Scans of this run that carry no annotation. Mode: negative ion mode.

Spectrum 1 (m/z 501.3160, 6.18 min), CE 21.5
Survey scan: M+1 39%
#Mass	Abund %
51.9015	2
111.0892	2
112.9842	10
131.0600	4
144.0900	1
163.0324	14
316.3251	1
337.0583	2
459.2918	15
501.3141	100

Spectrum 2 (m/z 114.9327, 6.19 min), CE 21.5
#Mass	Abund %
68.9943	9
97.9299	12
99.9243	92
114.9327	100

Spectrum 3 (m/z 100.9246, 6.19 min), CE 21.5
#Mass	Abund %
99.9243	28
100.9246	24
100.9321	100
100.9672	1

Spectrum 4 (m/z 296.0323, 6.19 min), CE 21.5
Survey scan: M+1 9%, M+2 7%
#Mass	Abund %
70.9471	3
100.9302	1
103.0035	1
243.1013	1
277.2199	1
290.3260	1
296.0321	100

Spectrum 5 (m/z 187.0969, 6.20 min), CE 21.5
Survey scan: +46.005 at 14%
#Mass	Abund %
52.9946	3
59.0124	3
80.0847	2
113.9250	8
115.9197	6
125.0959	52
126.0992	4
142.8970	7
143.8982	13
145.9967	3
158.8923	11
159.8928	19
187.0970	100

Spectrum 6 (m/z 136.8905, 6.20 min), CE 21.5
#Mass	Abund %
51.3659	2
70.2115	18
93.0331	34
94.5587	2
125.4229	2
136.8906	100

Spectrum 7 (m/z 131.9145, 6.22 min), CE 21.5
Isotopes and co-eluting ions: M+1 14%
#Mass	Abund %
99.9243	7
100.9321	6
115.9194	100

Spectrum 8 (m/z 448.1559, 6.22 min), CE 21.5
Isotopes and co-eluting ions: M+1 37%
#Mass	Abund %
52.9929	6
61.9183	7
70.9639	35
99.9243	69
100.9321	20
115.9194	33
144.9223	44
403.1584	100

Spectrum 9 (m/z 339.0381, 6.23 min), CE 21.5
#Mass	Abund %
97.1121	3
163.1119	8
176.0040	32
177.0122	16
248.8253	19
321.2072	8
339.0379	100

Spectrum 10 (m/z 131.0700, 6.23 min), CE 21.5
#Mass	Abund %
85.0645	4
87.0436	11
98.9377	6
99.0927	3
99.9244	34
113.9249	100

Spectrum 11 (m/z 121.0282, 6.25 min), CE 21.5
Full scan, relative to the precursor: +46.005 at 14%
#Mass	Abund %
63.3289	3
69.5586	19
69.5629	20
71.7510	2
80.4994	3
88.2521	3
97.2685	3
100.3232	3
105.7825	3
121.0283	100

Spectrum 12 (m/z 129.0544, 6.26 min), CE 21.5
#Mass	Abund %
84.9838	45
99.9244	100
129.0541	24

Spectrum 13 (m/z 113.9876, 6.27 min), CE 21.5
#Mass	Abund %
68.9943	100
69.9976	87
97.9299	57
113.9875	16

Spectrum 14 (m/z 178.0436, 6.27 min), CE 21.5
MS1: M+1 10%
#Mass	Abund %
97.9486	3
134.8739	9
134.9865	9
146.0472	9
162.0248	60
178.0435	100

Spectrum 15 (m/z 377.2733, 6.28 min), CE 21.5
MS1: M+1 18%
#Mass	Abund %
212.9101	2
218.1498	2
248.2216	2
328.2953	2
377.2731	100

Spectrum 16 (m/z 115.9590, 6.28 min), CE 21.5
#Mass	Abund %
69.3839	22
99.9244	100

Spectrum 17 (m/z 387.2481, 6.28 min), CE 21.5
#Mass	Abund %
50.9552	3
56.9371	3
78.0359	3
147.0549	3
157.8885	3
162.0252	7
163.0325	44
215.7489	4
359.2526	18
387.2476	100

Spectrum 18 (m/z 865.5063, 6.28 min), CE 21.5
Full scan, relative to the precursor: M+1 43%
#Mass	Abund %
115.9191	9
146.9232	5
147.0555	6
148.8126	4
158.9749	21
159.9746	6
163.0325	89
380.1342	6
663.8489	5
865.5057	100

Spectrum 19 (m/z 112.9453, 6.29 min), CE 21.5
#Mass	Abund %
68.9943	100

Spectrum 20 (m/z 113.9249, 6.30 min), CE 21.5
#Mass	Abund %
68.9943	18
69.9976	14
75.0731	1
97.9299	11
113.9249	100

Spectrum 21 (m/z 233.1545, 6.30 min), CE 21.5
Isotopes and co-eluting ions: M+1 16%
#Mass	Abund %
83.0489	2
166.9030	1
188.9411	1
220.7630	1
233.1543	100

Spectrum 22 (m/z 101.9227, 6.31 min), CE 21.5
#Mass	Abund %
99.9244	100
101.9227	51

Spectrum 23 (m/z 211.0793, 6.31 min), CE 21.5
#Mass	Abund %
116.9283	7
167.1070	5
178.8573	2
211.0794	100

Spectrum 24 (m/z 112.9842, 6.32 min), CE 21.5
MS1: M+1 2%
#Mass	Abund %
68.9943	100
112.9842	10

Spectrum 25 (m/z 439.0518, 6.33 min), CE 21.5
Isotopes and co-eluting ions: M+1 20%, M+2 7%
#Mass	Abund %
68.9941	6
112.9843	74
162.0250	2
163.0326	3
325.0588	100

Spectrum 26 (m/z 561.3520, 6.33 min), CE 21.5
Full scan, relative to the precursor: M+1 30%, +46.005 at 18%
#Mass	Abund %
70.8962	4
163.0325	100
561.3525	8

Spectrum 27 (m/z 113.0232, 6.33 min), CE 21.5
#Mass	Abund %
68.9942	100

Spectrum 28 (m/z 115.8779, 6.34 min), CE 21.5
#Mass	Abund %
70.0354	19
99.9243	100

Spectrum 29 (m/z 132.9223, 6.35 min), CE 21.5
#Mass	Abund %
100.9322	11
115.9194	100
116.9197	4
132.9222	19

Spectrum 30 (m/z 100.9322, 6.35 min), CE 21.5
#Mass	Abund %
99.9244	24
100.9247	22
100.9322	100
100.9651	1

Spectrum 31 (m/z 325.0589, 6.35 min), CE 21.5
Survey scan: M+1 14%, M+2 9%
#Mass	Abund %
161.0169	1
162.0247	30
163.0325	16
325.0588	100

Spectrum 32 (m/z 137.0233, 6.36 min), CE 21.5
#Mass	Abund %
89.1066	7
93.0331	86
137.0233	100

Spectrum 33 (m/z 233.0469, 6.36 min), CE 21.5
#Mass	Abund %
83.0484	6
219.2419	4
233.0467	100

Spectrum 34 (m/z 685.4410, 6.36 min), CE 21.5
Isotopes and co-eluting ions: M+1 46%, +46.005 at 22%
#Mass	Abund %
158.9753	2
163.0325	100
685.4474	5

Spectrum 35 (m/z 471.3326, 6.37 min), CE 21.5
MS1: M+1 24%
#Mass	Abund %
83.0488	21
87.9383	11
97.0644	78
141.0545	13
159.0653	21
215.0917	58
233.1028	61
255.2332	71
437.0609	11
471.3328	100

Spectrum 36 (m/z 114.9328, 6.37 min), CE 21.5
#Mass	Abund %
68.9942	7
97.9299	12
99.9244	85
114.9328	100

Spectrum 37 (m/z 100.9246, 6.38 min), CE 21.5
#Mass	Abund %
69.1006	22
100.9247	100

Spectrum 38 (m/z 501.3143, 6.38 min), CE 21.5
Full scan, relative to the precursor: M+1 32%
#Mass	Abund %
88.9994	1
112.9842	1
131.0598	1
140.8155	1
163.0320	4
326.6887	1
337.0587	1
380.6583	1
437.1014	1
501.3141	100

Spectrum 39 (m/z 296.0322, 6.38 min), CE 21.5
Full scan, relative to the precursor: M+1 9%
#Mass	Abund %
70.9481	5
128.1536	1
171.1003	1
200.8583	1
277.2185	1
296.0322	100

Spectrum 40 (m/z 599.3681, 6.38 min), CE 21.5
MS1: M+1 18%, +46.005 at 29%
#Mass	Abund %
163.0325	100
599.3694	3

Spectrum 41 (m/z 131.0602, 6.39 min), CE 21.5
#Mass	Abund %
85.0642	2
87.0437	9
99.9243	19
113.9249	62
131.0603	100

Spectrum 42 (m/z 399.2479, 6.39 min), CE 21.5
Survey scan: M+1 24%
#Mass	Abund %
98.0713	2
147.0546	4
163.0325	47
204.0593	2
230.7596	2
281.7895	2
332.9594	3
371.2532	20
396.9928	2
399.2473	100

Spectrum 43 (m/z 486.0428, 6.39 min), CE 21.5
#Mass	Abund %
100.9322	20
111.0802	100
115.9192	31
116.9192	18
147.0555	13
158.9744	75
159.9748	46
163.0331	24
173.0811	43
229.1086	60
247.1182	85
255.2332	99

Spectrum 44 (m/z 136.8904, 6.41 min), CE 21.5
#Mass	Abund %
51.0826	2
56.6396	3
58.1275	2
70.2440	14
70.2481	5
93.0331	42
116.3750	2
136.8906	100

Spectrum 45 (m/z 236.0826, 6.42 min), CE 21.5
#Mass	Abund %
87.9237	11
91.9299	24
96.8796	11
103.9188	38
145.9295	17
146.9377	13
174.0092	24
176.0240	60
178.0401	100
190.9284	17
236.0833	26

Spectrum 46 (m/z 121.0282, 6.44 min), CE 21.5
#Mass	Abund %
100.9244	3
118.9223	3
121.0282	100

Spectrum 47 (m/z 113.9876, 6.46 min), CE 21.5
#Mass	Abund %
53.0807	3
68.9943	100
69.9976	85
97.9298	72
110.0379	3
113.9876	14

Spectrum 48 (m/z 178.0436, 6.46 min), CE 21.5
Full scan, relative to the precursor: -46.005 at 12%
#Mass	Abund %
134.8738	11
134.9863	7
146.0473	6
162.0246	56
162.8876	3
178.0435	100

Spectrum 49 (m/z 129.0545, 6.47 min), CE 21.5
#Mass	Abund %
84.9836	51
85.0280	30
85.1177	17
99.9244	100
129.0542	21

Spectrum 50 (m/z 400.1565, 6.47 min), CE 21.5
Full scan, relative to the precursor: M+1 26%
#Mass	Abund %
97.9687	13
99.9243	55
100.9319	16
115.9194	24
144.9222	35
163.0322	25
281.7869	19
355.1575	100

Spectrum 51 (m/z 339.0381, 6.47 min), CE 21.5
#Mass	Abund %
81.1073	4
163.1121	8
176.0042	29
177.0117	9
190.9286	4
224.9668	4
248.8261	27
321.2070	5
339.0380	100

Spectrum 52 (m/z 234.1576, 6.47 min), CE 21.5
#Mass	Abund %
70.7595	4
71.1571	7
71.1620	16
71.1654	7
89.2546	4
93.4372	4
147.8702	4
234.1576	100

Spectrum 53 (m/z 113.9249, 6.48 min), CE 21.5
#Mass	Abund %
68.9943	17
69.9976	15
97.9298	11
113.9249	100

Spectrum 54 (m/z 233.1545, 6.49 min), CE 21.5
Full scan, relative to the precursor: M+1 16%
#Mass	Abund %
83.0487	2
132.0452	1
138.0098	1
233.1543	100

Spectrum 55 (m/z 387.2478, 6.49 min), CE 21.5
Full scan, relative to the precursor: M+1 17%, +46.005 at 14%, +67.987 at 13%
#Mass	Abund %
147.0553	4
162.0252	5
163.0325	31
169.0878	2
261.2210	2
298.0929	2
359.2530	19
387.2478	100

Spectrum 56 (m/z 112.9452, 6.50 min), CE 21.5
#Mass	Abund %
68.9942	100

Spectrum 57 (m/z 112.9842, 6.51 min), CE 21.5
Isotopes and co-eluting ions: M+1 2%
#Mass	Abund %
68.9942	100
112.9842	9

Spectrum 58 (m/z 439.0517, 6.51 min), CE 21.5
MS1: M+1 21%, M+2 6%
#Mass	Abund %
68.9943	9
112.9842	69
162.0249	3
163.0321	2
325.0587	100

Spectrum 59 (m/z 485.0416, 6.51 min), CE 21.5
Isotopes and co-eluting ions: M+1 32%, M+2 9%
#Mass	Abund %
53.9286	5
100.9320	20
111.0802	45
115.9194	43
158.9745	100
163.0325	7
173.0810	24
204.0607	3
229.1078	50
247.1190	51
251.7698	3
255.2325	68
273.8545	3
325.0579	13

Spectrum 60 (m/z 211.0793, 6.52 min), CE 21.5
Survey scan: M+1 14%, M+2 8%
#Mass	Abund %
72.0395	1
116.9287	5
167.1064	3
173.8160	1
178.8584	1
195.0416	1
211.0793	100

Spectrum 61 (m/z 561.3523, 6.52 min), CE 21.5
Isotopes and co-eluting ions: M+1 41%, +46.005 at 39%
#Mass	Abund %
70.8963	3
163.0325	100
561.3519	7

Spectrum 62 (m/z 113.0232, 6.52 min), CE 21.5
#Mass	Abund %
68.9942	100

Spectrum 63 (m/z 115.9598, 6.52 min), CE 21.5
#Mass	Abund %
71.1319	10
99.9243	100
115.9604	7

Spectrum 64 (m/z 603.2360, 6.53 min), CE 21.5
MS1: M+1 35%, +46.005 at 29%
#Mass	Abund %
112.9840	3
163.0325	100
245.0753	4
603.2355	5

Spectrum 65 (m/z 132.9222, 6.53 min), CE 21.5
#Mass	Abund %
100.9322	11
115.9194	100
116.9196	5
132.9222	19

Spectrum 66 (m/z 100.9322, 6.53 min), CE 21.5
#Mass	Abund %
99.9244	26
100.9247	23
100.9322	100
100.9656	1

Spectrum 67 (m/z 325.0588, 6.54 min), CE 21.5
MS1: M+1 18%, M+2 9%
#Mass	Abund %
161.0168	1
162.0247	32
163.0325	16
325.0588	100

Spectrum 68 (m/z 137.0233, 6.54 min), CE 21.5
#Mass	Abund %
93.0332	100
108.0203	8
137.0233	83

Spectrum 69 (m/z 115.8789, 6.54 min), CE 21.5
#Mass	Abund %
99.9243	100
115.8810	6

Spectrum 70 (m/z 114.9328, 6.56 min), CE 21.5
#Mass	Abund %
68.9942	8
97.9300	12
99.9243	86
114.9327	100

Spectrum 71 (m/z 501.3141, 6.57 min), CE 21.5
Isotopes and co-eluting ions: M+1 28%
#Mass	Abund %
112.9844	2
131.0599	1
163.0323	3
337.0612	1
406.4306	1
501.3137	100

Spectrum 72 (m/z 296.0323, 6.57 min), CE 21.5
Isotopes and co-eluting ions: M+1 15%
#Mass	Abund %
70.9483	5
102.1419	1
277.2173	1
296.0322	100

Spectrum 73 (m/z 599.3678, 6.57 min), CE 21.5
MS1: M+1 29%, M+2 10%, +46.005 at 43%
#Mass	Abund %
163.0325	100
599.3624	2

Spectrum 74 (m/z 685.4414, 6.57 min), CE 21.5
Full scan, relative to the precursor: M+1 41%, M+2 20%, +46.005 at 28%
#Mass	Abund %
158.9745	2
163.0325	100
685.4424	6

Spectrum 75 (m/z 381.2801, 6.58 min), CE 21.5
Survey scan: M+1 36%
#Mass	Abund %
71.0160	3
71.0200	2
151.8892	1
163.0324	3
339.0753	6
381.2801	100

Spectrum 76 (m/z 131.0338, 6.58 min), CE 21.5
#Mass	Abund %
85.0643	4
87.0437	15
98.9378	4
99.9244	27
113.9249	100
131.0338	5

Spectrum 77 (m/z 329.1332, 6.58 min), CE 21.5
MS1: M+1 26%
#Mass	Abund %
144.9234	2
163.0325	100
165.9781	5
329.1334	7

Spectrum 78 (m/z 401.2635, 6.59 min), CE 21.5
#Mass	Abund %
99.9244	37
100.9245	23
100.9321	10
101.9324	6
115.9194	24
116.9198	16
144.9223	25
145.9225	13
147.0553	6
163.0326	32
283.7822	11
356.1606	96
373.2680	18
401.2632	100

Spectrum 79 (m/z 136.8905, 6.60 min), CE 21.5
#Mass	Abund %
54.0526	2
62.0030	2
67.9983	2
68.0905	2
93.0330	38
136.8905	100

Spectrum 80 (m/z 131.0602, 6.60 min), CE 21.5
#Mass	Abund %
68.9895	64
85.0644	4
87.0437	9
98.9377	3
99.9244	21
113.9249	77
117.0616	2
131.0603	100

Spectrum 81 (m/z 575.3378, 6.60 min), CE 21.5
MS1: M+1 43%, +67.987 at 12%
#Mass	Abund %
51.9093	3
77.0331	3
148.8334	3
153.0910	15
158.9743	4
163.0326	35
206.0443	3
375.1850	5
375.2330	88
485.3426	8
511.3226	7
529.3323	100

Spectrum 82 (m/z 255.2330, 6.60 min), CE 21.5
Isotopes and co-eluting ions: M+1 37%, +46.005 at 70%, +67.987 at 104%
#Mass	Abund %
77.8806	1
255.2329	100

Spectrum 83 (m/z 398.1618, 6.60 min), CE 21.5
#Mass	Abund %
95.9032	8
97.9299	57
98.9379	17
113.9248	32
142.9276	43
163.0320	37
164.0356	22
311.8005	7
353.1631	100

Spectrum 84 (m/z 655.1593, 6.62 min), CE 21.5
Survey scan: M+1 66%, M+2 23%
#Mass	Abund %
57.9780	3
91.0206	100
163.0326	44
165.0399	71
191.0524	3
219.0587	16
223.0276	18
239.0599	12
275.1231	17
297.0484	19
306.0943	3
313.0794	10
317.1335	31
613.3444	13

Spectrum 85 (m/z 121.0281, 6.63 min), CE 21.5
#Mass	Abund %
69.2499	40
69.2540	12
94.2059	2
95.4777	2
97.2685	4
108.7410	3
121.0282	100

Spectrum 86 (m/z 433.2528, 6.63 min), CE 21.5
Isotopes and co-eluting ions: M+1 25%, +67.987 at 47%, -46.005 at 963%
#Mass	Abund %
55.0182	7
69.0772	100
69.0814	52
136.0348	7
163.0328	6
206.0174	7
335.2998	8
387.2479	85
388.9902	11
401.1252	41

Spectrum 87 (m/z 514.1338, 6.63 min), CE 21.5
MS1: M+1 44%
#Mass	Abund %
99.9242	96
100.0831	7
115.9194	10
116.9274	8
158.9746	9
163.0329	15
199.8505	70
200.8583	100
237.1359	7
258.9002	11
347.9032	7
355.1579	67
437.7189	8
455.0842	11

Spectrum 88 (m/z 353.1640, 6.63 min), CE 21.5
#Mass	Abund %
113.9248	1
114.9329	6
116.0103	1
163.0330	1
309.1747	3
314.8889	1
353.1636	100

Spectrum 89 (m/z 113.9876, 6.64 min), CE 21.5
#Mass	Abund %
68.9943	100
69.9976	83
97.9299	60
113.9874	17

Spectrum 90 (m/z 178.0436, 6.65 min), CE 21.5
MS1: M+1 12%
#Mass	Abund %
69.0265	40
84.9891	2
99.9753	2
104.8669	1
116.9192	2
134.8739	5
134.9869	4
145.0396	4
146.0475	7
150.9531	2
162.0247	60
163.0271	2
174.0088	2
178.0435	100

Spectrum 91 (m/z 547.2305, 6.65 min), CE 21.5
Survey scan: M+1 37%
#Mass	Abund %
100.9320	21
115.9194	48
158.9745	100
163.0323	5
226.2835	4

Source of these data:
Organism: Solanum lycopersicum
Instrument: Thermo Q Exactive Plus Orbitrap
Extract: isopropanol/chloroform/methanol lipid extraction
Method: C30 reversed phase, negative mode
Material: roots
Strain: Moneymaker
Treatment: control (no waterlogging)
Data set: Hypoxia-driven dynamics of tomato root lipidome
